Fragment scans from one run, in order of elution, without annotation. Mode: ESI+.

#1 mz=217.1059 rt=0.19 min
{"mz_values": [54.989,55.057,56.967,69.078,71.943,83.054,98.976,111.048,114.918,115.957,129.074,138.958,141.066,154.937,155.070,155.108,156.979,157.016,157.976,158.011,158.947,173.079,175.983,175.996,199.077,200.081,217.106], "intensity_values": [4,3,2,2,2,1,100,2,12,5,3,3,2,3,10,2,12,46,4,17,4,15,2,6,8,2,48]}

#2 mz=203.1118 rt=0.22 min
{"mz_values": [60.049,83.000,101.010,101.948,102.091,111.001,126.891,142.977,143.017,143.056,161.959], "intensity_values": [13,100,62,17,35,14,4,25,16,85,36]}

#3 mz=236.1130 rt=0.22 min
{"mz_values": [57.070,74.929,74.941,98.978,113.062,122.068,134.988,143.092,152.077,158.007,158.016,159.064,159.086,173.091,180.104,194.092,194.127,201.099,219.080,236.110], "intensity_values": [2,3,4,5,19,5,12,2,4,10,23,100,8,2,15,7,11,7,5,72]}

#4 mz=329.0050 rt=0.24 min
{"mz_values": [80.974,80.981,98.985,100.987,174.990,176.989,176.999,177.012,250.982,250.998,251.013,251.038,253.000,270.147,310.914,329.010], "intensity_values": [5,2,100,3,42,17,4,1,3,8,5,6,44,11,3,56]}

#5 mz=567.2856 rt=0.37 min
{"mz_values": [104.994,155.068,173.082,186.994,209.023,217.108,239.027,239.067,262.981,268.996,291.020,298.999,301.060,321.030,321.068,344.993,350.985,373.023,389.185,403.039,403.063,433.009,433.204,455.031,485.023,485.052,485.121,507.097,515.006,532.207,532.250,537.014,537.037,537.143,538.044,549.164], "intensity_values": [22,17,16,58,28,24,23,17,11,100,32,13,13,20,19,18,14,55,21,30,27,40,15,28,15,19,12,13,49,21,10,18,17,15,10,12]}

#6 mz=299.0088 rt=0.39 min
{"mz_values": [57.071,91.062,96.950,104.992,130.938,135.003,153.016,180.978,186.068,187.001,217.081,217.104,299.007], "intensity_values": [6,5,1,13,34,100,8,25,4,21,23,4,64]}

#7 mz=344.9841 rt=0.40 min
{"mz_values": [104.992,164.967,180.980,262.149,262.981,263.018,328.010,328.077,344.983], "intensity_values": [26,1,6,1,100,2,1,2,91]}

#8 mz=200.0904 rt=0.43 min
{"mz_values": [54.988,98.976,139.998,158.997,159.030,159.038,200.087], "intensity_values": [22,100,19,8,3,8,45]}

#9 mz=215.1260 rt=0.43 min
{"mz_values": [69.963,71.940,71.951,89.032,102.122,113.951,114.093,131.081,131.965,154.977,173.088,173.124,174.005,215.123], "intensity_values": [7,7,1,2,4,100,6,17,5,78,4,16,6,23]}

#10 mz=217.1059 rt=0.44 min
{"mz_values": [98.979,99.050,135.004,155.062,157.019,173.080], "intensity_values": [100,10,41,50,25,50]}

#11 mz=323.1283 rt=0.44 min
{"mz_values": [98.970,104.995,128.955,147.040,147.059,164.916,164.928,203.069,240.905,259.116,260.969,262.977,263.012,305.111,323.132], "intensity_values": [4,6,5,7,4,3,5,6,8,2,2,20,11,20,100]}

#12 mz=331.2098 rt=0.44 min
{"mz_values": [65.035,91.055,91.067,92.059,98.986,128.955,149.021,150.028,174.989,176.983,176.997,206.083,206.098,219.048,252.988,254.998,314.152,331.208], "intensity_values": [2,10,5,7,22,5,11,13,8,4,5,5,4,4,9,15,26,100]}

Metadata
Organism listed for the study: Homo sapiens
Dataset: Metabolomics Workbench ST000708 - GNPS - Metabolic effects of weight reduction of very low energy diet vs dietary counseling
